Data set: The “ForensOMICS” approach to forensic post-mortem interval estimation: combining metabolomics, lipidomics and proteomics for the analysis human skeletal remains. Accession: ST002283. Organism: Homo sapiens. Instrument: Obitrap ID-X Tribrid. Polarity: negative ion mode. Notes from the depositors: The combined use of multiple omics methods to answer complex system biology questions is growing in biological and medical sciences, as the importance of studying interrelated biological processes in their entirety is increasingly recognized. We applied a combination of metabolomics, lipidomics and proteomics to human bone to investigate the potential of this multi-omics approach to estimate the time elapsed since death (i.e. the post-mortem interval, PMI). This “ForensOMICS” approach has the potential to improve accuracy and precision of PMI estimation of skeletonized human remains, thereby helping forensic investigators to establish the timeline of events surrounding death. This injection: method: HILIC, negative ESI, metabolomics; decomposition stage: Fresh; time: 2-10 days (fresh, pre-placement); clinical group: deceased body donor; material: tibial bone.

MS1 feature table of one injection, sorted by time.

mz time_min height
592.562 9.29 3.8e4
535.383 9.29 3.5e4
582.878 9.30 1.2e5
677.581 9.30 6.8e4
726.521 9.30 3.5e4
784.610 9.31 6.6e4
826.578 9.31 4.7e4
820.558 9.31 4.7e4
756.579 9.31 4.0e4
700.606 9.31 3.8e4
878.705 9.31 3.7e4
411.268 9.31 3.6e4
688.585 9.31 3.5e4
724.522 9.31 3.5e4
637.321 9.31 3.0e4
644.594 9.32 7.4e4
1170.760 9.32 2.9e4
729.612 9.33 1.4e5
858.574 9.33 3.1e4
794.548 9.33 3.1e4
612.388 9.33 2.9e4
670.596 9.34 1.2e5
1004.779 9.34 6.0e4
1111.602 9.34 3.9e4
531.370 9.34 3.1e4
656.882 9.34 3.0e4
785.646 9.35 9.1e4
1043.615 9.35 7.7e4
648.368 9.35 6.3e4
1050.636 9.35 6.3e4
1117.620 9.35 5.6e4
971.617 9.35 4.0e4
862.661 9.35 3.3e4
1039.604 9.35 3.2e4
961.759 9.35 2.9e4
975.628 9.36 1.1e5
835.645 9.36 1.1e5
703.596 9.37 8.2e4
943.676 9.37 7.1e4
903.630 9.37 6.4e4
1034.733 9.37 3.6e4
798.423 9.37 3.3e4
1002.763 9.37 1.2e5
1049.632 9.37 8.6e4
1019.769 9.37 7.6e4
716.617 9.37 4.3e4
727.387 9.37 3.2e4
796.594 9.39 9.1e4
739.534 9.39 3.5e4
1067.732 9.39 3.4e4
926.654 9.40 3.0e4
881.665 9.41 7.4e4
907.682 9.41 3.6e4
1075.758 9.41 3.5e4
876.687 9.41 3.3e4
481.328 9.42 1.2e5
867.641 9.42 1.1e5
508.347 9.42 7.0e4
376.902 9.42 3.2e4
576.861 9.44 1.0e5
504.862 9.44 7.0e4
374.905 9.44 6.9e4
588.895 9.44 6.5e4
712.835 9.44 5.3e4
718.852 9.44 4.9e4
709.361 9.44 4.1e4
708.824 9.44 3.7e4
882.670 9.44 3.7e4
498.845 9.44 3.7e4
566.832 9.44 3.5e4
637.321 9.44 3.4e4
752.409 9.44 3.4e4
763.458 9.44 3.4e4
491.400 9.44 3.3e4
961.761 9.44 3.0e4
873.696 9.44 2.9e4
764.453 9.44 2.9e4
368.888 9.44 8.9e4
830.668 9.44 5.7e4
578.866 9.44 4.2e4
368.245 9.46 6.9e4
362.939 9.46 4.9e4
696.612 9.46 4.4e4
370.885 9.46 3.3e4
667.604 9.47 7.9e4
572.849 9.47 5.9e4
510.879 9.47 5.8e4
1010.773 9.47 4.3e4
640.836 9.47 4.3e4
673.391 9.47 3.6e4
675.388 9.47 3.5e4
819.669 9.47 3.5e4
939.748 9.47 3.2e4
638.831 9.47 2.9e4
644.848 9.48 7.9e4
650.865 9.48 7.4e4
483.326 9.48 5.6e4
439.281 9.48 5.0e4
508.874 9.49 1.3e5
520.908 9.49 1.0e5
797.591 9.49 9.5e4
965.763 9.49 9.2e4
755.544 9.49 8.2e4
824.606 9.49 6.8e4
919.596 9.49 6.4e4
740.638 9.49 6.1e4
657.576 9.49 4.2e4
883.597 9.49 3.7e4
390.872 9.49 3.3e4
1068.735 9.49 3.2e4
438.872 9.49 3.2e4
969.693 9.49 3.0e4
921.596 9.49 3.0e4
633.341 9.49 2.9e4
874.695 9.50 1.0e5
1076.695 9.50 5.3e4
714.414 9.50 5.2e4
1049.743 9.50 4.2e4
1101.775 9.50 3.5e4
406.305 9.50 3.0e4
727.618 9.51 5.6e4
1043.771 9.52 1.0e5
1026.765 9.52 1.0e5
1154.711 9.52 8.4e4
436.875 9.52 8.0e4
778.614 9.52 6.7e4
630.557 9.52 6.5e4
878.552 9.52 6.0e4
681.505 9.52 5.7e4
920.596 9.52 5.3e4
1148.695 9.52 5.2e4
570.843 9.52 3.2e4
649.370 9.52 3.2e4
430.858 9.52 3.0e4
611.381 9.52 2.9e4
759.521 9.53 9.9e4
832.642 9.53 7.2e4
910.656 9.53 6.9e4
966.766 9.53 6.3e4
749.628 9.53 5.4e4
781.568 9.53 4.1e4
919.672 9.54 1.5e5
693.620 9.55 9.6e4
798.592 9.55 5.4e4
674.583 9.55 5.1e4
650.366 9.55 3.4e4
717.613 9.55 3.2e4
708.611 9.56 1.0e5
792.578 9.56 8.7e4
662.607 9.56 6.5e4
627.557 9.56 4.9e4
921.680 9.57 1.1e5
746.589 9.57 1.0e5
847.685 9.57 1.0e5
442.892 9.57 7.1e4
984.753 9.57 6.9e4
877.550 9.57 6.4e4
682.508 9.57 4.2e4
772.374 9.57 3.9e4
986.752 9.57 3.0e4
394.261 9.58 6.5e4
377.299 9.59 2.9e4
969.751 9.60 1.1e5
1021.787 9.60 7.2e4
767.571 9.60 5.6e4
636.590 9.60 5.2e4
1063.757 9.60 4.3e4
720.572 9.61 9.7e4
714.623 9.61 4.1e4
1012.768 9.61 3.5e4
704.617 9.62 1.2e5
682.595 9.62 1.2e5
758.462 9.62 4.1e4
869.668 9.62 3.9e4
469.127 9.62 3.1e4
998.679 9.63 3.7e4
694.537 9.63 2.9e4
863.699 9.64 1.3e5
973.663 9.64 9.1e4
1126.622 9.64 5.9e4
912.655 9.64 5.0e4
1194.609 9.64 3.2e4
985.633 9.65 1.0e5
876.677 9.65 8.0e4
898.699 9.65 3.5e4
730.524 9.66 6.3e4
944.661 9.66 6.0e4
866.857 9.66 4.3e4
852.606 9.66 4.2e4
1125.618 9.67 1.0e5
793.653 9.67 8.8e4
911.652 9.67 8.4e4
1131.636 9.67 7.7e4
747.593 9.67 6.2e4
1006.796 9.67 6.0e4
1053.620 9.67 5.1e4
943.649 9.67 5.0e4
1007.618 9.67 4.3e4
955.634 9.67 3.7e4
494.150 9.67 3.4e4
808.623 9.68 1.3e5
872.679 9.68 1.2e5
713.413 9.68 8.1e4
974.666 9.68 5.6e4
1047.764 9.68 5.4e4
715.413 9.68 3.7e4
1193.604 9.68 4.9e4
771.635 9.70 1.1e5
674.606 9.71 1.3e5
1005.734 9.71 6.8e4
894.660 9.71 3.0e4
992.742 9.72 1.1e5
939.719 9.72 5.7e4
980.723 9.73 8.8e4
718.611 9.73 3.1e4
907.678 9.73 2.9e4
648.591 9.75 1.4e5
728.638 9.75 1.1e5
1005.792 9.75 7.8e4
572.849 9.75 5.4e4
711.556 9.75 5.4e4
370.242 9.75 3.0e4
682.508 9.75 2.9e4
917.704 9.76 1.1e5
657.520 9.76 6.9e4
1019.764 9.76 6.5e4
483.326 9.76 4.4e4
482.331 9.76 3.7e4
909.678 9.76 3.5e4
673.391 9.76 2.9e4
709.361 9.76 2.9e4
656.882 9.76 2.9e4
940.727 9.77 4.0e4
510.879 9.78 5.1e4
424.909 9.78 2.9e4
943.720 9.79 1.1e5
754.653 9.79 9.3e4
394.261 9.79 7.3e4
368.245 9.79 6.7e4
588.895 9.79 5.6e4
1032.751 9.79 4.9e4
744.626 9.79 3.8e4
578.866 9.79 3.7e4
430.858 9.79 3.0e4
1003.773 9.80 1.1e5
1017.750 9.80 9.3e4
909.734 9.80 4.1e4
446.261 9.80 4.0e4
879.554 9.80 3.8e4
718.852 9.80 3.8e4
566.832 9.80 3.6e4
411.268 9.80 3.0e4
492.897 9.80 2.9e4
1077.832 9.80 2.9e4
364.876 9.80 2.9e4
1011.791 9.81 1.4e5
1027.774 9.81 1.1e5
504.862 9.81 7.9e4
966.726 9.81 7.5e4
724.642 9.81 6.3e4
681.505 9.81 6.1e4
992.658 9.81 5.1e4
781.568 9.81 3.9e4
370.885 9.81 3.9e4
640.836 9.81 3.9e4
498.845 9.81 3.8e4
825.584 9.81 3.8e4
649.370 9.81 3.5e4
926.731 9.81 3.4e4
625.448 9.81 3.4e4
650.366 9.81 3.1e4
980.673 9.81 3.1e4
644.848 9.82 7.0e4
654.602 9.82 6.6e4
986.641 9.82 3.7e4
430.926 9.82 3.5e4
683.504 9.82 3.0e4
582.878 9.84 1.3e5
726.538 9.84 8.3e4
809.601 9.84 5.5e4
750.575 9.85 1.4e5
705.594 9.85 7.7e4
690.601 9.85 5.4e4
790.601 9.85 4.8e4
818.562 9.85 4.5e4
744.581 9.85 4.0e4
786.625 9.86 1.4e5
687.488 9.86 1.4e5
697.803 9.86 1.3e5
758.594 9.86 1.2e5
650.865 9.86 7.7e4
688.481 9.86 7.0e4
1029.788 9.86 5.4e4
712.836 9.86 4.8e4
979.719 9.87 1.2e5
693.691 9.87 8.9e4
804.600 9.87 7.4e4
693.563 9.87 6.6e4
930.613 9.87 5.6e4
447.907 9.87 3.9e4
717.566 9.87 3.9e4
664.587 9.87 3.8e4
869.664 9.87 3.1e4
940.794 9.88 6.7e4
736.642 9.88 4.5e4
800.642 9.88 4.3e4
842.563 9.88 3.4e4
640.578 9.89 1.4e5
778.587 9.89 5.4e4
733.436 9.89 3.5e4
706.615 9.90 1.1e5
802.579 9.90 9.9e4
728.638 9.90 8.8e4
832.666 9.90 7.2e4
696.612 9.90 7.1e4
700.521 9.90 7.0e4
1044.698 9.90 6.1e4
957.650 9.90 5.7e4
914.779 9.90 5.2e4
939.724 9.90 4.7e4
611.381 9.90 3.3e4
375.255 9.90 3.2e4
583.212 9.90 3.2e4
796.558 9.91 1.0e5
702.520 9.91 7.3e4
880.697 9.91 5.8e4
725.563 9.91 5.3e4
792.544 9.91 4.7e4
1012.790 9.91 4.5e4
666.803 9.91 4.3e4
751.500 9.91 3.0e4
620.594 9.92 1.4e5
671.494 9.92 8.1e4
661.762 9.92 8.0e4
724.560 9.92 7.0e4
667.672 9.92 5.5e4
718.566 9.92 4.3e4
662.755 9.92 3.8e4
660.578 9.93 1.3e5
732.579 9.93 8.3e4
679.579 9.93 5.6e4
708.605 9.93 4.9e4
1103.790 9.93 4.6e4
720.639 9.93 3.8e4
941.692 9.94 5.1e4
1030.793 9.95 3.6e4
879.554 9.95 3.1e4
1045.699 9.96 6.7e4
983.681 9.96 4.0e4
910.739 9.97 3.0e4
858.700 10.01 3.4e4
932.614 10.01 3.1e4
1009.696 10.01 3.0e4
1062.826 10.01 3.0e4
967.777 10.02 5.8e4
1071.714 10.02 4.8e4
1005.732 10.03 7.9e4
693.536 10.03 6.8e4
491.315 10.03 3.9e4
835.651 10.03 3.5e4
1025.720 10.04 4.1e4
767.576 10.04 4.1e4
390.872 10.04 3.1e4
1015.692 10.04 2.9e4
768.669 10.05 4.3e4
1046.769 10.05 3.5e4
1072.717 10.05 3.5e4
684.603 10.06 1.1e5
759.613 10.06 4.7e4
1008.754 10.07 1.1e5
359.260 10.07 9.5e4
719.565 10.07 8.6e4
824.542 10.07 5.6e4
957.645 10.07 5.2e4
491.400 10.07 3.0e4
738.659 10.08 8.6e4
686.604 10.08 4.4e4
870.700 10.08 3.9e4
997.730 10.08 3.1e4
685.607 10.09 5.7e4
1043.811 10.10 3.1e4
736.604 10.10 2.9e4
658.588 10.11 1.2e5
951.714 10.11 6.9e4
893.706 10.11 4.2e4
702.614 10.13 6.8e4
690.638 10.13 6.6e4
915.726 10.14 9.5e4
696.604 10.14 9.4e4
981.790 10.14 4.0e4
1191.922 10.14 3.0e4
910.686 10.15 3.7e4
908.700 10.15 3.1e4
723.623 10.15 2.9e4
700.599 10.17 9.7e4
1007.806 10.17 3.5e4
774.623 10.18 4.3e4
654.594 10.18 3.2e4
719.628 10.18 8.3e4
634.610 10.18 5.1e4
